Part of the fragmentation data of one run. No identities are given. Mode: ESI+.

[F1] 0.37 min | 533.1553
mz=182.0332, rel=20 / mz=191.0388, rel=32 / mz=192.0402, rel=4 / mz=200.0433, rel=24
mz=242.0536, rel=5 / mz=261.0275, rel=10 / mz=263.0592, rel=25 / mz=272.0644, rel=42
mz=279.0392, rel=11 / mz=281.0726, rel=21 / mz=321.0485, rel=15 / mz=344.0888, rel=12
mz=353.0913, rel=46 / mz=354.0952, rel=5 / mz=362.0961, rel=100 / mz=363.0584, rel=4
mz=363.0958, rel=7 / mz=364.0906, rel=5

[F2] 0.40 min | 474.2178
mz=85.0283, rel=13 / mz=86.0979, rel=20 / mz=88.0402, rel=6 / mz=90.0563, rel=4
mz=91.0360, rel=5 / mz=97.0284, rel=4 / mz=127.0427, rel=4 / mz=129.0878, rel=5
mz=132.1008, rel=100 / mz=133.0815, rel=4 / mz=134.0462, rel=10 / mz=134.1023, rel=4
mz=162.0572, rel=4 / mz=163.0613, rel=19 / mz=173.1671, rel=7 / mz=216.9821, rel=5
mz=279.0374, rel=8 / mz=362.0981, rel=4

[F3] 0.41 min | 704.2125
mz=145.0492, rel=4 / mz=163.0599, rel=12 / mz=272.0657, rel=3 / mz=281.0695, rel=2
mz=325.1121, rel=4 / mz=353.0918, rel=5 / mz=362.0961, rel=24 / mz=365.1052, rel=100
mz=366.1092, rel=6

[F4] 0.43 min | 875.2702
mz=353.0919, rel=6 / mz=362.0961, rel=100 / mz=363.0999, rel=8 / mz=364.0889, rel=2
mz=533.1519, rel=13 / mz=533.6563, rel=6 / mz=534.1566, rel=2

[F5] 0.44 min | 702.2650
mz=127.0393, rel=4 / mz=145.0489, rel=15 / mz=163.0597, rel=44 / mz=164.0648, rel=2
mz=263.0598, rel=3 / mz=272.0667, rel=10 / mz=281.0691, rel=5 / mz=325.1120, rel=20
mz=326.1138, rel=3 / mz=343.1221, rel=7 / mz=344.0819, rel=3 / mz=353.0907, rel=17
mz=362.0963, rel=100 / mz=363.0977, rel=5 / mz=365.1045, rel=10

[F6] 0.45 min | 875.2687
mz=272.0662, rel=3 / mz=353.0891, rel=5 / mz=362.0967, rel=100 / mz=363.0960, rel=8
mz=533.1525, rel=11 / mz=533.6577, rel=4 / mz=534.1542, rel=2

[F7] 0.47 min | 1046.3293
mz=163.0587, rel=6 / mz=325.1117, rel=5 / mz=343.1205, rel=6 / mz=362.0960, rel=100
mz=363.0997, rel=11 / mz=364.0914, rel=2 / mz=365.1049, rel=19 / mz=533.1517, rel=47
mz=533.6553, rel=18 / mz=534.1539, rel=6 / mz=535.1495, rel=3

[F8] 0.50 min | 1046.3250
mz=163.0603, rel=5 / mz=325.1131, rel=6 / mz=343.1261, rel=6 / mz=362.0968, rel=100
mz=363.1004, rel=7 / mz=364.0909, rel=3 / mz=365.1068, rel=17 / mz=533.1545, rel=41
mz=533.6556, rel=14 / mz=534.1559, rel=6

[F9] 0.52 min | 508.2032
mz=103.0556, rel=7 / mz=120.0806, rel=100 / mz=121.0809, rel=4 / mz=122.0860, rel=5
mz=131.0486, rel=10 / mz=131.0884, rel=4 / mz=145.0491, rel=6 / mz=149.0618, rel=8
mz=163.0583, rel=8 / mz=166.0846, rel=62 / mz=167.0858, rel=4 / mz=200.0445, rel=4
mz=255.0672, rel=3 / mz=264.0620, rel=3 / mz=321.0410, rel=3 / mz=337.0772, rel=3
mz=362.0986, rel=4 / mz=365.1039, rel=31

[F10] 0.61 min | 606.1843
mz=88.0409, rel=7 / mz=170.0581, rel=7 / mz=191.0348, rel=6 / mz=200.0383, rel=10
mz=227.0021, rel=5 / mz=234.0580, rel=5 / mz=261.0296, rel=7 / mz=264.0752, rel=24
mz=265.9977, rel=6 / mz=272.0640, rel=16 / mz=281.0687, rel=21 / mz=323.0854, rel=6
mz=344.0902, rel=9 / mz=353.0934, rel=7 / mz=362.0966, rel=100 / mz=365.1029, rel=11
mz=435.1243, rel=17 / mz=503.0201, rel=5

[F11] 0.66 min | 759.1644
mz=84.0462, rel=7 / mz=204.0943, rel=7 / mz=213.0052, rel=10 / mz=261.0292, rel=27
mz=279.0406, rel=45 / mz=301.0463, rel=7 / mz=321.0516, rel=64 / mz=365.1058, rel=9
mz=393.0656, rel=8 / mz=417.0428, rel=39 / mz=419.0414, rel=10 / mz=429.0392, rel=7
mz=435.0566, rel=57 / mz=483.0993, rel=100 / mz=484.1033, rel=21 / mz=499.0606, rel=7
mz=603.1432, rel=42 / mz=605.1545, rel=9

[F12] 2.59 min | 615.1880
mz=301.0752, rel=13 / mz=337.1040, rel=100 / mz=338.1109, rel=21 / mz=339.1062, rel=3
mz=339.1541, rel=3 / mz=523.1487, rel=2

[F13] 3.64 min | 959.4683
mz=183.1508, rel=23 / mz=184.1519, rel=3 / mz=187.1063, rel=3 / mz=189.1245, rel=7
mz=211.1432, rel=18 / mz=286.1750, rel=100 / mz=287.1838, rel=17 / mz=302.1724, rel=5
mz=385.2479, rel=5 / mz=649.9638, rel=3 / mz=729.3551, rel=4 / mz=787.8664, rel=3
mz=788.6129, rel=3 / mz=825.8753, rel=3 / mz=830.6329, rel=3 / mz=858.3946, rel=8
mz=858.6511, rel=5 / mz=858.9011, rel=10

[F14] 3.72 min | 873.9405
mz=84.0415, rel=9 / mz=126.0547, rel=8 / mz=138.0558, rel=16 / mz=144.0673, rel=10
mz=157.1312, rel=18 / mz=183.1488, rel=20 / mz=185.1014, rel=9 / mz=185.1262, rel=21
mz=204.0847, rel=12 / mz=211.1412, rel=20 / mz=227.0650, rel=9 / mz=240.1348, rel=13
mz=244.0917, rel=40 / mz=270.1403, rel=8 / mz=286.1766, rel=100 / mz=287.1781, rel=12
mz=366.1337, rel=10 / mz=428.2135, rel=9

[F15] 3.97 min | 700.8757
mz=110.0685, rel=15 / mz=136.0757, rel=10 / mz=171.1136, rel=10 / mz=183.1129, rel=11
mz=193.1540, rel=10 / mz=195.0747, rel=13 / mz=199.1800, rel=100 / mz=205.1164, rel=11
mz=227.1743, rel=30 / mz=228.1348, rel=13 / mz=266.1215, rel=16 / mz=280.1637, rel=28
mz=365.1851, rel=10 / mz=367.1760, rel=16 / mz=435.1739, rel=10 / mz=464.2227, rel=11
mz=520.2128, rel=14 / mz=543.2902, rel=10

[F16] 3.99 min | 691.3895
mz=136.0754, rel=41 / mz=169.1324, rel=50 / mz=183.1496, rel=69 / mz=197.1260, rel=54
mz=199.1801, rel=100 / mz=211.1445, rel=30 / mz=227.1764, rel=100 / mz=252.1077, rel=67
mz=266.1306, rel=28 / mz=280.1660, rel=75 / mz=334.1830, rel=28 / mz=365.2083, rel=29
mz=379.1753, rel=49 / mz=448.2306, rel=57 / mz=459.2639, rel=37 / mz=464.2207, rel=37
mz=515.8071, rel=32 / mz=519.2728, rel=50

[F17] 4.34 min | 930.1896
mz=136.0748, rel=58 / mz=169.1341, rel=37 / mz=183.1494, rel=33 / mz=197.1304, rel=46
mz=205.1190, rel=43 / mz=225.1952, rel=100 / mz=230.1169, rel=44 / mz=253.1897, rel=94
mz=280.1667, rel=83 / mz=298.1772, rel=58 / mz=448.2392, rel=31 / mz=472.2673, rel=66
mz=480.3178, rel=38 / mz=528.8115, rel=42 / mz=529.3188, rel=34 / mz=572.3246, rel=56
mz=572.8301, rel=39 / mz=862.4806, rel=50

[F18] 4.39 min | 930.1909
mz=169.1337, rel=34 / mz=197.1282, rel=31 / mz=205.1176, rel=34 / mz=211.1457, rel=36
mz=225.1973, rel=100 / mz=253.1927, rel=67 / mz=280.1640, rel=40 / mz=298.1774, rel=46
mz=365.2068, rel=29 / mz=366.2752, rel=41 / mz=426.2345, rel=48 / mz=448.2274, rel=43
mz=472.2701, rel=40 / mz=528.8077, rel=46 / mz=572.3251, rel=37 / mz=658.8692, rel=29
mz=729.4083, rel=40 / mz=862.4775, rel=39

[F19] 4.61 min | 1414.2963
mz=183.1485, rel=65 / mz=185.1636, rel=43 / mz=211.1433, rel=63 / mz=213.1602, rel=58
mz=226.1266, rel=23 / mz=310.2122, rel=100 / mz=354.1786, rel=21 / mz=395.3024, rel=33
mz=423.2980, rel=56 / mz=424.2984, rel=26 / mz=453.2539, rel=33 / mz=552.3121, rel=52
mz=974.5997, rel=21 / mz=1143.6680, rel=21 / mz=1309.2230, rel=20 / mz=1361.2574, rel=32
mz=1361.7401, rel=26 / mz=1414.2937, rel=26

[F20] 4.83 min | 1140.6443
mz=169.1346, rel=25 / mz=183.1481, rel=54 / mz=197.1275, rel=27 / mz=226.1197, rel=100
mz=280.1647, rel=27 / mz=323.1725, rel=44 / mz=327.1689, rel=35 / mz=354.1763, rel=39
mz=355.2319, rel=37 / mz=436.2535, rel=32 / mz=453.2447, rel=25 / mz=511.2848, rel=41
mz=624.3716, rel=48 / mz=697.3695, rel=26 / mz=862.4756, rel=27 / mz=952.5385, rel=25
mz=1051.5908, rel=54 / mz=1052.5999, rel=41

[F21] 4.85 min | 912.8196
mz=183.1491, rel=35 / mz=198.1231, rel=26 / mz=211.1473, rel=23 / mz=226.1197, rel=100
mz=227.1236, rel=18 / mz=309.1531, rel=20 / mz=323.1693, rel=36 / mz=324.1742, rel=22
mz=327.1637, rel=30 / mz=354.1764, rel=27 / mz=355.2330, rel=22 / mz=356.2343, rel=21
mz=429.2458, rel=17 / mz=436.2563, rel=32 / mz=487.2682, rel=22 / mz=511.2874, rel=25
mz=577.3114, rel=16 / mz=625.3743, rel=25

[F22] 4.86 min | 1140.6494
mz=183.1494, rel=91 / mz=211.1462, rel=49 / mz=226.1177, rel=100 / mz=309.1575, rel=27
mz=323.1733, rel=51 / mz=327.1639, rel=31 / mz=354.1822, rel=40 / mz=436.2561, rel=29
mz=511.2853, rel=46 / mz=533.3059, rel=28 / mz=598.3100, rel=28 / mz=606.3677, rel=30
mz=624.3754, rel=50 / mz=696.4125, rel=32 / mz=729.4043, rel=27 / mz=862.4784, rel=29
mz=1051.5924, rel=58 / mz=1052.6041, rel=43

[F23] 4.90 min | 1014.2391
mz=101.0744, rel=19 / mz=115.0866, rel=15 / mz=183.1475, rel=21 / mz=198.1223, rel=37
mz=211.1438, rel=22 / mz=226.1195, rel=100 / mz=226.1517, rel=25 / mz=323.1723, rel=34
mz=325.1820, rel=19 / mz=327.1727, rel=23 / mz=354.1722, rel=16 / mz=355.2307, rel=20
mz=356.1980, rel=18 / mz=511.2890, rel=16 / mz=568.8075, rel=17 / mz=624.3674, rel=20
mz=663.4176, rel=21 / mz=697.3658, rel=19

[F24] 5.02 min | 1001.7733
mz=115.0874, rel=19 / mz=136.0755, rel=19 / mz=169.1324, rel=25 / mz=183.1500, rel=78
mz=211.1436, rel=64 / mz=217.1322, rel=20 / mz=226.1181, rel=100 / mz=245.1303, rel=29
mz=268.1682, rel=23 / mz=282.1803, rel=18 / mz=323.1722, rel=23 / mz=340.1581, rel=24
mz=354.1793, rel=22 / mz=367.2347, rel=18 / mz=436.2578, rel=27 / mz=453.2428, rel=19
mz=598.2988, rel=19 / mz=716.3602, rel=24

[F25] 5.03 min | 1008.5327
mz=115.0868, rel=21 / mz=169.1324, rel=21 / mz=183.1499, rel=57 / mz=198.1218, rel=23
mz=211.1446, rel=54 / mz=217.1325, rel=20 / mz=226.1185, rel=100 / mz=268.1647, rel=22
mz=323.1720, rel=21 / mz=324.2289, rel=23 / mz=340.1623, rel=18 / mz=354.1766, rel=32
mz=410.2390, rel=21 / mz=436.2618, rel=25 / mz=453.2470, rel=20 / mz=511.2844, rel=19
mz=578.2993, rel=21 / mz=624.3777, rel=20

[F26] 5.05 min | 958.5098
mz=136.0749, rel=22 / mz=169.1347, rel=18 / mz=183.1488, rel=48 / mz=198.1234, rel=28
mz=211.1440, rel=35 / mz=217.1312, rel=20 / mz=226.1183, rel=100 / mz=226.1540, rel=14
mz=323.1700, rel=20 / mz=340.1599, rel=19 / mz=354.1785, rel=20 / mz=436.2541, rel=19
mz=453.2430, rel=27 / mz=473.2377, rel=15 / mz=511.2857, rel=15 / mz=624.3679, rel=15
mz=629.3229, rel=17 / mz=716.3568, rel=19

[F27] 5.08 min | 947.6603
mz=120.0791, rel=16 / mz=169.1368, rel=15 / mz=183.1501, rel=30 / mz=211.1424, rel=24
mz=217.1358, rel=14 / mz=226.1196, rel=100 / mz=227.1159, rel=12 / mz=233.1251, rel=13
mz=280.1616, rel=13 / mz=340.1700, rel=13 / mz=354.1834, rel=14 / mz=367.2357, rel=15
mz=436.2546, rel=17 / mz=437.2231, rel=14 / mz=453.2489, rel=16 / mz=598.3002, rel=23
mz=624.3677, rel=18 / mz=697.3883, rel=14

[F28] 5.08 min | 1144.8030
mz=115.0863, rel=22 / mz=183.1501, rel=77 / mz=198.1221, rel=30 / mz=199.1126, rel=19
mz=211.1421, rel=27 / mz=217.1309, rel=22 / mz=226.1183, rel=100 / mz=226.1533, rel=23
mz=261.1209, rel=29 / mz=282.1779, rel=17 / mz=323.1713, rel=23 / mz=339.2027, rel=30
mz=410.2390, rel=19 / mz=436.2595, rel=52 / mz=565.3097, rel=18 / mz=566.3274, rel=24
mz=598.3117, rel=20 / mz=624.3723, rel=19

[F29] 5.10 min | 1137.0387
mz=129.1008, rel=19 / mz=169.0968, rel=23 / mz=183.1489, rel=49 / mz=198.1243, rel=17
mz=211.1414, rel=32 / mz=226.1190, rel=100 / mz=226.1539, rel=18 / mz=227.1202, rel=19
mz=268.1717, rel=15 / mz=323.1762, rel=14 / mz=324.1695, rel=16 / mz=354.1789, rel=18
mz=410.2375, rel=20 / mz=436.2519, rel=35 / mz=465.2141, rel=18 / mz=533.3032, rel=14
mz=598.2956, rel=19 / mz=905.4816, rel=19

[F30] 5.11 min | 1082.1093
mz=183.1478, rel=67 / mz=197.1296, rel=29 / mz=198.1242, rel=25 / mz=203.1214, rel=32
mz=211.1423, rel=41 / mz=226.1175, rel=100 / mz=227.1203, rel=39 / mz=268.1620, rel=23
mz=309.1613, rel=24 / mz=323.1695, rel=36 / mz=354.1774, rel=24 / mz=436.2591, rel=40
mz=453.2458, rel=25 / mz=511.2830, rel=26 / mz=598.2984, rel=34 / mz=624.3675, rel=33
mz=697.3691, rel=25 / mz=836.5181, rel=23

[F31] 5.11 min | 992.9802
mz=110.0718, rel=19 / mz=115.0875, rel=19 / mz=136.0762, rel=17 / mz=169.1348, rel=18
mz=183.1501, rel=49 / mz=198.1239, rel=26 / mz=211.1434, rel=46 / mz=226.1194, rel=100
mz=226.1571, rel=21 / mz=227.1239, rel=19 / mz=323.1720, rel=19 / mz=354.1758, rel=26
mz=436.2529, rel=21 / mz=453.2474, rel=15 / mz=480.3181, rel=14 / mz=624.3663, rel=17
mz=716.3676, rel=14 / mz=946.5328, rel=14

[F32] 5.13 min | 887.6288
mz=110.0720, rel=35 / mz=120.0798, rel=32 / mz=136.0730, rel=23 / mz=169.1351, rel=28
mz=183.1476, rel=84 / mz=197.1272, rel=22 / mz=198.1202, rel=32 / mz=211.1456, rel=77
mz=212.1401, rel=22 / mz=217.1343, rel=26 / mz=226.1183, rel=100 / mz=226.1554, rel=22
mz=233.1279, rel=36 / mz=323.1732, rel=38 / mz=340.1593, rel=23 / mz=410.2359, rel=31
mz=453.2451, rel=25 / mz=716.3529, rel=28

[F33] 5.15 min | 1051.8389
mz=155.1176, rel=29 / mz=169.1347, rel=25 / mz=183.1492, rel=64 / mz=197.1284, rel=32
mz=198.1235, rel=19 / mz=203.1217, rel=40 / mz=211.1435, rel=52 / mz=226.1183, rel=100
mz=323.1712, rel=43 / mz=327.1689, rel=20 / mz=354.1759, rel=25 / mz=436.2534, rel=45
mz=438.3064, rel=23 / mz=470.2450, rel=22 / mz=511.2869, rel=25 / mz=598.3058, rel=26
mz=624.3696, rel=44 / mz=697.3677, rel=19

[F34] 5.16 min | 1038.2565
mz=110.0719, rel=21 / mz=183.1480, rel=47 / mz=198.1229, rel=29 / mz=211.1425, rel=71
mz=226.1192, rel=100 / mz=226.1503, rel=24 / mz=227.1135, rel=30 / mz=245.1273, rel=21
mz=261.1240, rel=29 / mz=268.1675, rel=23 / mz=282.1826, rel=28 / mz=340.1627, rel=23
mz=367.2349, rel=25 / mz=410.2437, rel=27 / mz=453.2454, rel=24 / mz=470.2455, rel=23
mz=507.2281, rel=23 / mz=566.3268, rel=21

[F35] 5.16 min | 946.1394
mz=86.0979, rel=19 / mz=110.0697, rel=16 / mz=115.0864, rel=24 / mz=169.1366, rel=14
mz=183.1486, rel=41 / mz=184.1495, rel=16 / mz=198.1248, rel=33 / mz=211.1438, rel=39
mz=217.1361, rel=23 / mz=226.1180, rel=100 / mz=227.1180, rel=23 / mz=323.1738, rel=25
mz=325.1847, rel=16 / mz=339.1970, rel=16 / mz=507.2101, rel=13 / mz=511.2986, rel=19
mz=598.2891, rel=16 / mz=624.3681, rel=13

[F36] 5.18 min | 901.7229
mz=110.0716, rel=21 / mz=115.0867, rel=18 / mz=155.1175, rel=21 / mz=169.1324, rel=23
mz=183.1492, rel=57 / mz=197.1284, rel=18 / mz=198.1236, rel=15 / mz=203.1211, rel=35
mz=211.1433, rel=43 / mz=226.1176, rel=100 / mz=226.1555, rel=15 / mz=323.1735, rel=23
mz=354.1795, rel=19 / mz=436.2541, rel=16 / mz=438.3092, rel=15 / mz=511.2894, rel=15
mz=624.3697, rel=18 / mz=697.3650, rel=17

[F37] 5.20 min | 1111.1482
mz=183.1490, rel=49 / mz=197.1288, rel=18 / mz=200.1365, rel=15 / mz=211.1432, rel=31
mz=226.1189, rel=100 / mz=227.1203, rel=21 / mz=245.1275, rel=15 / mz=282.1812, rel=15
mz=323.1727, rel=24 / mz=327.1689, rel=21 / mz=354.1803, rel=16 / mz=367.2306, rel=16
mz=410.2364, rel=24 / mz=436.2555, rel=29 / mz=437.2595, rel=13 / mz=470.2466, rel=14
mz=566.3223, rel=15 / mz=624.3707, rel=17

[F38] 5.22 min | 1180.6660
mz=101.0735, rel=20 / mz=169.1326, rel=18 / mz=183.1485, rel=31 / mz=198.1266, rel=28
mz=211.1433, rel=54 / mz=226.1178, rel=100 / mz=245.1273, rel=19 / mz=268.1631, rel=29
mz=323.1731, rel=23 / mz=354.1769, rel=22 / mz=367.2348, rel=20 / mz=410.2416, rel=21
mz=436.2532, rel=36 / mz=453.2465, rel=25 / mz=511.2897, rel=23 / mz=624.3642, rel=19
mz=911.4906, rel=18 / mz=1144.6573, rel=22

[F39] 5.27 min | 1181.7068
mz=183.1495, rel=56 / mz=197.1271, rel=38 / mz=198.1236, rel=36 / mz=211.1447, rel=64
mz=226.1193, rel=100 / mz=227.1211, rel=26 / mz=268.1660, rel=40 / mz=323.1696, rel=41
mz=367.2350, rel=33 / mz=410.2364, rel=30 / mz=436.2535, rel=55 / mz=453.2465, rel=29
mz=511.2851, rel=32 / mz=566.3312, rel=37 / mz=624.3765, rel=33 / mz=911.4965, rel=33
mz=1143.6447, rel=34 / mz=1144.6503, rel=28

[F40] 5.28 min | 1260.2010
mz=169.0975, rel=25 / mz=183.1489, rel=30 / mz=197.1286, rel=18 / mz=198.1241, rel=20
mz=211.1436, rel=42 / mz=226.1184, rel=100 / mz=268.1646, rel=33 / mz=323.1679, rel=22
mz=327.1621, rel=19 / mz=367.2316, rel=26 / mz=410.2388, rel=23 / mz=436.2544, rel=38
mz=511.2839, rel=20 / mz=566.3306, rel=23 / mz=624.3664, rel=22 / mz=911.4932, rel=25
mz=1059.6171, rel=18 / mz=1143.6394, rel=23

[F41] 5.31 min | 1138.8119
mz=169.1339, rel=19 / mz=183.1481, rel=51 / mz=197.1300, rel=20 / mz=198.1291, rel=32
mz=226.1189, rel=100 / mz=227.1228, rel=25 / mz=323.1683, rel=30 / mz=339.2390, rel=25
mz=356.1851, rel=20 / mz=367.2365, rel=34 / mz=408.2489, rel=25 / mz=410.2406, rel=19
mz=436.2516, rel=33 / mz=437.2481, rel=20 / mz=511.2833, rel=21 / mz=624.3712, rel=22
mz=776.4545, rel=20 / mz=862.4675, rel=20

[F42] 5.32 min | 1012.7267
mz=115.0888, rel=27 / mz=169.0981, rel=24 / mz=169.1361, rel=25 / mz=183.1499, rel=72
mz=197.1281, rel=24 / mz=198.1221, rel=31 / mz=211.1431, rel=53 / mz=226.1176, rel=100
mz=226.1536, rel=34 / mz=227.1248, rel=21 / mz=233.1271, rel=29 / mz=268.1649, rel=32
mz=299.2130, rel=22 / mz=323.1678, rel=33 / mz=436.2520, rel=21 / mz=440.2554, rel=21
mz=566.3333, rel=26 / mz=862.4823, rel=27

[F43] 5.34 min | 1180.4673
mz=101.0703, rel=16 / mz=169.1329, rel=15 / mz=183.1486, rel=40 / mz=198.1226, rel=20
mz=211.1445, rel=48 / mz=226.1178, rel=100 / mz=227.1186, rel=18 / mz=268.1659, rel=19
mz=323.1701, rel=13 / mz=367.2329, rel=14 / mz=410.2372, rel=16 / mz=436.2542, rel=34
mz=453.2489, rel=16 / mz=480.3150, rel=16 / mz=511.2853, rel=14 / mz=566.3326, rel=14
mz=624.3686, rel=17 / mz=911.4896, rel=17

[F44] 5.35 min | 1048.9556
mz=169.1340, rel=17 / mz=183.1488, rel=44 / mz=198.1233, rel=22 / mz=211.1443, rel=46
mz=217.1327, rel=16 / mz=226.1190, rel=100 / mz=226.1581, rel=15 / mz=243.1448, rel=15
mz=268.1646, rel=19 / mz=323.1726, rel=26 / mz=354.1764, rel=19 / mz=363.1692, rel=14
mz=410.2371, rel=15 / mz=436.2551, rel=22 / mz=473.2414, rel=18 / mz=480.3208, rel=17
mz=566.3295, rel=19 / mz=624.3753, rel=13

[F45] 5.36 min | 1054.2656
mz=169.1350, rel=20 / mz=183.1496, rel=40 / mz=198.1213, rel=20 / mz=211.1459, rel=33
mz=212.1464, rel=14 / mz=226.1183, rel=100 / mz=257.1274, rel=18 / mz=310.2147, rel=15
mz=323.1727, rel=26 / mz=354.1766, rel=36 / mz=367.2353, rel=18 / mz=410.2381, rel=19
mz=436.2522, rel=23 / mz=453.2400, rel=15 / mz=511.2860, rel=23 / mz=625.3761, rel=15
mz=862.4818, rel=17 / mz=946.5339, rel=17

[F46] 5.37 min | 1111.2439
mz=115.0865, rel=21 / mz=169.0976, rel=22 / mz=183.1496, rel=53 / mz=197.1261, rel=21
mz=211.1433, rel=46 / mz=226.1173, rel=100 / mz=226.1527, rel=26 / mz=268.1654, rel=32
mz=323.1682, rel=44 / mz=340.1605, rel=23 / mz=367.2350, rel=34 / mz=410.2391, rel=34
mz=436.2549, rel=41 / mz=453.2477, rel=41 / mz=511.2856, rel=32 / mz=566.3268, rel=21
mz=598.3005, rel=25 / mz=624.3762, rel=21

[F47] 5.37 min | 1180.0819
mz=169.1338, rel=34 / mz=183.1496, rel=80 / mz=211.1444, rel=39 / mz=226.1197, rel=100
mz=261.1206, rel=24 / mz=268.1651, rel=35 / mz=280.1612, rel=22 / mz=323.1724, rel=38
mz=354.1768, rel=26 / mz=356.1917, rel=22 / mz=410.2367, rel=30 / mz=436.2564, rel=44
mz=437.2525, rel=35 / mz=453.2410, rel=27 / mz=480.3134, rel=23 / mz=566.3296, rel=38
mz=578.3000, rel=27 / mz=911.4993, rel=22

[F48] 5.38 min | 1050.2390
mz=169.1337, rel=33 / mz=183.1476, rel=49 / mz=197.1279, rel=25 / mz=198.1219, rel=31
mz=211.1447, rel=56 / mz=226.1192, rel=100 / mz=226.1486, rel=20 / mz=233.1309, rel=27
mz=282.1840, rel=21 / mz=323.1687, rel=22 / mz=354.1791, rel=37 / mz=410.2391, rel=39
mz=436.2554, rel=35 / mz=437.2149, rel=20 / mz=453.2448, rel=36 / mz=511.2896, rel=20
mz=578.2937, rel=25 / mz=624.3642, rel=30

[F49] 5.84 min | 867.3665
mz=136.9715, rel=6 / mz=169.1379, rel=11 / mz=181.1543, rel=6 / mz=375.2027, rel=6
mz=379.2061, rel=6 / mz=437.1933, rel=8 / mz=450.2287, rel=9 / mz=453.1677, rel=100
mz=454.1693, rel=47 / mz=455.1687, rel=8 / mz=564.1536, rel=6 / mz=614.0173, rel=7
mz=709.0952, rel=6 / mz=763.0552, rel=6 / mz=783.0959, rel=6 / mz=795.0150, rel=6
mz=802.9943, rel=6 / mz=834.9579, rel=7

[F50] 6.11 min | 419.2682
mz=116.9990, rel=3 / mz=191.9684, rel=3 / mz=211.0222, rel=3 / mz=211.1012, rel=13
mz=229.1109, rel=19 / mz=234.1878, rel=3 / mz=247.1224, rel=66 / mz=247.2068, rel=3
mz=265.0884, rel=3 / mz=265.1327, rel=100 / mz=265.2251, rel=3 / mz=266.1347, rel=11
mz=267.1394, rel=3 / mz=283.1475, rel=11 / mz=288.1701, rel=3 / mz=339.2218, rel=4
mz=341.0255, rel=4 / mz=419.2673, rel=5

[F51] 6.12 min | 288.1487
mz=97.0644, rel=6 / mz=101.9408, rel=8 / mz=121.9720, rel=6 / mz=131.0849, rel=6
mz=146.9770, rel=6 / mz=168.9861, rel=8 / mz=199.9419, rel=6 / mz=211.1007, rel=19
mz=227.2042, rel=8 / mz=229.1073, rel=9 / mz=235.0602, rel=7 / mz=247.1210, rel=59
mz=248.1305, rel=8 / mz=264.0753, rel=6 / mz=265.1320, rel=100 / mz=266.1391, rel=9
mz=269.1351, rel=12 / mz=283.1438, rel=12

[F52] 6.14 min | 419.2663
mz=125.9612, rel=6 / mz=163.0296, rel=6 / mz=209.0736, rel=7 / mz=211.0965, rel=8
mz=229.1116, rel=17 / mz=246.9612, rel=6 / mz=247.1192, rel=51 / mz=248.1308, rel=5
mz=265.1313, rel=100 / mz=266.1303, rel=10 / mz=283.1409, rel=11 / mz=283.1832, rel=6
mz=306.2812, rel=5 / mz=307.0699, rel=7 / mz=326.1776, rel=6 / mz=331.3600, rel=6
mz=359.0868, rel=6 / mz=377.0788, rel=6

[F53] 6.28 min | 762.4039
mz=106.0654, rel=12 / mz=140.0891, rel=6 / mz=151.0038, rel=7 / mz=152.0717, rel=23
mz=184.0736, rel=7 / mz=188.0936, rel=9 / mz=190.9525, rel=7 / mz=220.0376, rel=8
mz=276.0649, rel=14 / mz=324.0822, rel=7 / mz=410.3278, rel=6 / mz=420.2882, rel=8
mz=498.2982, rel=7 / mz=499.3064, rel=7 / mz=516.3077, rel=100 / mz=517.3183, rel=14
mz=546.3283, rel=7 / mz=560.3910, rel=8

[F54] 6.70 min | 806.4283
mz=97.0348, rel=8 / mz=141.0702, rel=11 / mz=152.0702, rel=28 / mz=184.0683, rel=9
mz=188.0897, rel=12 / mz=220.0385, rel=11 / mz=294.0735, rel=9 / mz=341.3081, rel=100
mz=342.3115, rel=34 / mz=482.3201, rel=9 / mz=509.1594, rel=8 / mz=542.3274, rel=33
mz=543.3320, rel=14 / mz=560.3349, rel=93 / mz=561.3293, rel=17 / mz=608.3468, rel=9
mz=629.3362, rel=8 / mz=806.4311, rel=12

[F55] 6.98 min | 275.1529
mz=76.9315, rel=3 / mz=106.9790, rel=2 / mz=158.0663, rel=2 / mz=169.9538, rel=3
mz=175.0969, rel=2 / mz=181.0368, rel=3 / mz=187.0285, rel=2 / mz=189.0028, rel=2
mz=223.1520, rel=3 / mz=233.1079, rel=4 / mz=239.1334, rel=25 / mz=248.9473, rel=2
mz=256.2617, rel=2 / mz=257.1422, rel=33 / mz=258.1525, rel=5 / mz=261.1402, rel=3
mz=273.1801, rel=2 / mz=275.1545, rel=100

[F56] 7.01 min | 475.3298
mz=167.0235, rel=5 / mz=173.9576, rel=5 / mz=230.0467, rel=5 / mz=239.1314, rel=17
mz=257.1407, rel=16 / mz=259.1800, rel=8 / mz=275.1516, rel=100 / mz=276.1547, rel=31
mz=279.0294, rel=7 / mz=293.1618, rel=30 / mz=294.1830, rel=10 / mz=299.9134, rel=6
mz=307.1156, rel=6 / mz=311.1747, rel=7 / mz=327.1058, rel=5 / mz=333.0660, rel=6
mz=420.1753, rel=5 / mz=473.3511, rel=7

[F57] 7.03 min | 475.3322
mz=109.1051, rel=7 / mz=119.0380, rel=8 / mz=220.9640, rel=7 / mz=239.1295, rel=27
mz=257.1364, rel=15 / mz=275.1520, rel=100 / mz=275.2103, rel=7 / mz=276.1520, rel=10
mz=277.1609, rel=8 / mz=277.1790, rel=12 / mz=293.1648, rel=48 / mz=297.0508, rel=7
mz=320.1125, rel=9 / mz=331.1645, rel=9 / mz=336.9959, rel=7 / mz=337.1995, rel=9
mz=350.8837, rel=6 / mz=452.1331, rel=7

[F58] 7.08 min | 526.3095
mz=98.9867, rel=5 / mz=124.9405, rel=4 / mz=140.0736, rel=4 / mz=167.9772, rel=6
mz=173.0176, rel=8 / mz=184.0755, rel=16 / mz=185.0790, rel=3 / mz=227.1993, rel=5
mz=247.9848, rel=4 / mz=316.2070, rel=4 / mz=341.3058, rel=100 / mz=342.3050, rel=14
mz=343.3229, rel=4 / mz=354.3008, rel=16 / mz=412.9389, rel=4 / mz=465.2346, rel=30
mz=466.2383, rel=18 / mz=483.2439, rel=4

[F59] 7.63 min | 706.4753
mz=82.9473, rel=9 / mz=124.9992, rel=16 / mz=163.0353, rel=9 / mz=184.0726, rel=100
mz=185.0797, rel=9 / mz=205.1059, rel=11 / mz=206.0375, rel=8 / mz=229.9408, rel=7
mz=233.0759, rel=9 / mz=247.2043, rel=13 / mz=253.0039, rel=8 / mz=291.2303, rel=10
mz=337.2061, rel=13 / mz=339.2257, rel=8 / mz=351.2558, rel=10 / mz=365.0963, rel=7
mz=373.3583, rel=16 / mz=533.1158, rel=8

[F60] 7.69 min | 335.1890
mz=131.0021, rel=14 / mz=140.9854, rel=19 / mz=143.0006, rel=15 / mz=146.9964, rel=14
mz=166.9953, rel=10 / mz=170.9904, rel=11 / mz=172.9900, rel=9 / mz=174.9876, rel=19
mz=182.9975, rel=10 / mz=185.0106, rel=10 / mz=189.0065, rel=33 / mz=191.0003, rel=17
mz=203.0190, rel=9 / mz=223.0236, rel=13 / mz=317.1775, rel=100 / mz=318.1806, rel=25
mz=333.1509, rel=12 / mz=335.1891, rel=97

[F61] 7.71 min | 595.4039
mz=301.1985, rel=5 / mz=317.1795, rel=77 / mz=318.1825, rel=14 / mz=319.1943, rel=3
mz=335.1900, rel=100 / mz=336.1941, rel=17 / mz=337.1926, rel=2 / mz=353.1995, rel=3

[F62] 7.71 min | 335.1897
mz=140.9856, rel=16 / mz=142.9821, rel=12 / mz=149.0103, rel=15 / mz=153.9956, rel=14
mz=165.0071, rel=11 / mz=170.9950, rel=21 / mz=174.9900, rel=15 / mz=182.9973, rel=17
mz=189.0080, rel=20 / mz=191.0029, rel=21 / mz=198.0199, rel=11 / mz=205.0268, rel=14
mz=215.0248, rel=12 / mz=245.1083, rel=12 / mz=317.1776, rel=66 / mz=318.1925, rel=19
mz=333.1516, rel=13 / mz=335.1902, rel=100

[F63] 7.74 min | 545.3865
mz=317.1785, rel=60 / mz=318.1829, rel=13 / mz=319.1797, rel=3 / mz=335.1881, rel=100
mz=336.1927, rel=16 / mz=337.1935, rel=3

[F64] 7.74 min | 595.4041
mz=72.9360, rel=2 / mz=95.0883, rel=2 / mz=165.1743, rel=2 / mz=207.1306, rel=3
mz=244.9899, rel=2 / mz=264.2709, rel=3 / mz=267.1595, rel=2 / mz=301.2041, rel=2
mz=317.1786, rel=40 / mz=317.3109, rel=2 / mz=318.1812, rel=18 / mz=335.1898, rel=100
mz=336.1919, rel=18 / mz=337.1909, rel=4 / mz=353.2007, rel=4

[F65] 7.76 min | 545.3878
mz=131.9844, rel=7 / mz=140.9867, rel=3 / mz=184.0703, rel=3 / mz=210.0472, rel=3
mz=254.9917, rel=3 / mz=301.2071, rel=7 / mz=317.1800, rel=63 / mz=318.1845, rel=9
mz=321.2044, rel=3 / mz=335.1880, rel=100 / mz=336.1927, rel=16 / mz=337.2162, rel=5
mz=338.2222, rel=3 / mz=353.2009, rel=15 / mz=358.1956, rel=4 / mz=487.0865, rel=3
mz=495.2445, rel=3 / mz=528.4795, rel=4

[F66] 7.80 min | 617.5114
mz=135.1181, rel=19 / mz=140.0638, rel=18 / mz=184.0762, rel=46 / mz=226.0374, rel=17
mz=264.0679, rel=16 / mz=304.2184, rel=26 / mz=313.2745, rel=29 / mz=331.9480, rel=20
mz=332.2126, rel=18 / mz=333.1564, rel=20 / mz=335.1925, rel=20 / mz=386.3065, rel=17
mz=415.9799, rel=36 / mz=476.0495, rel=19 / mz=540.0085, rel=46 / mz=552.7100, rel=21
mz=558.0181, rel=31 / mz=617.5100, rel=100

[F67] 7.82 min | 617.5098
mz=158.0091, rel=7 / mz=163.0297, rel=10 / mz=167.0327, rel=7 / mz=184.0728, rel=100
mz=185.9472, rel=8 / mz=248.2069, rel=7 / mz=320.2082, rel=14 / mz=331.9782, rel=8
mz=337.2049, rel=14 / mz=353.9530, rel=7 / mz=393.9752, rel=13 / mz=415.9532, rel=14
mz=440.1872, rel=8 / mz=441.2512, rel=8 / mz=475.9854, rel=12 / mz=540.0023, rel=31
mz=558.0352, rel=9 / mz=617.5160, rel=60

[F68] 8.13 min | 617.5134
mz=170.9955, rel=12 / mz=174.9893, rel=8 / mz=189.0053, rel=11 / mz=225.0450, rel=8
mz=313.2739, rel=13 / mz=334.1672, rel=12 / mz=335.1676, rel=56 / mz=336.1707, rel=11
mz=337.1651, rel=24 / mz=338.1701, rel=14 / mz=339.1614, rel=12 / mz=339.2951, rel=9
mz=351.1573, rel=8 / mz=352.1810, rel=8 / mz=353.1779, rel=11 / mz=540.0052, rel=8
mz=558.0215, rel=9 / mz=617.5110, rel=100

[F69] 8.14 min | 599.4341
mz=313.2736, rel=2 / mz=319.1946, rel=18 / mz=320.1969, rel=4 / mz=321.2248, rel=4
mz=337.2058, rel=100 / mz=338.2076, rel=17 / mz=339.2428, rel=2 / mz=355.2155, rel=19
mz=356.2206, rel=2 / mz=360.2158, rel=2

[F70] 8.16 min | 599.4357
mz=184.0699, rel=2 / mz=319.1949, rel=30 / mz=320.1974, rel=8 / mz=337.2050, rel=100
mz=338.2086, rel=16 / mz=339.2156, rel=4 / mz=355.2165, rel=24 / mz=356.2234, rel=5

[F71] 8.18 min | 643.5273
mz=175.1510, rel=5 / mz=197.0397, rel=6 / mz=213.0212, rel=6 / mz=264.2721, rel=7
mz=319.2036, rel=6 / mz=329.0767, rel=10 / mz=337.1971, rel=8 / mz=339.2850, rel=5
mz=369.2121, rel=7 / mz=373.3289, rel=7 / mz=421.0521, rel=6 / mz=440.6629, rel=5
mz=580.2514, rel=5 / mz=643.5287, rel=100

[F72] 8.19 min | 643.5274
mz=111.1197, rel=7 / mz=148.1237, rel=5 / mz=169.0156, rel=5 / mz=185.0430, rel=5
mz=232.8761, rel=5 / mz=235.0029, rel=6 / mz=281.1811, rel=5 / mz=284.2705, rel=5
mz=315.1242, rel=5 / mz=321.2365, rel=5 / mz=325.1978, rel=6 / mz=339.2954, rel=10
mz=358.1244, rel=6 / mz=509.2703, rel=5 / mz=519.2543, rel=5 / mz=581.1854, rel=5
mz=624.3941, rel=5 / mz=643.5231, rel=100

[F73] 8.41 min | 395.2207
mz=116.9834, rel=31 / mz=143.0037, rel=19 / mz=145.0152, rel=23 / mz=150.9600, rel=17
mz=158.9950, rel=29 / mz=167.0364, rel=17 / mz=170.9950, rel=47 / mz=173.0080, rel=20
mz=174.9914, rel=64 / mz=176.9836, rel=32 / mz=177.0070, rel=37 / mz=189.0067, rel=100
mz=195.0632, rel=18 / mz=199.0237, rel=29 / mz=203.0191, rel=33 / mz=231.0510, rel=16
mz=331.1805, rel=14 / mz=367.1966, rel=17

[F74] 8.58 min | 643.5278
mz=109.0986, rel=2 / mz=123.1191, rel=1 / mz=124.1181, rel=1 / mz=171.0137, rel=2
mz=171.0988, rel=1 / mz=184.0729, rel=8 / mz=228.9991, rel=1 / mz=339.2863, rel=6
mz=340.2999, rel=4 / mz=361.1817, rel=1 / mz=361.2752, rel=2 / mz=362.2757, rel=2
mz=523.0320, rel=1 / mz=551.3026, rel=1 / mz=569.0641, rel=2 / mz=641.4353, rel=9
mz=641.9323, rel=2 / mz=643.5262, rel=100

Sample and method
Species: Homo sapiens
Acquired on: maXis
This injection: extract: methanol-water (4:1); method: positive ESI, C18 RP-UPLC, maXis Impact, 5 uL injection; material: breast milk; clinical group: healthy
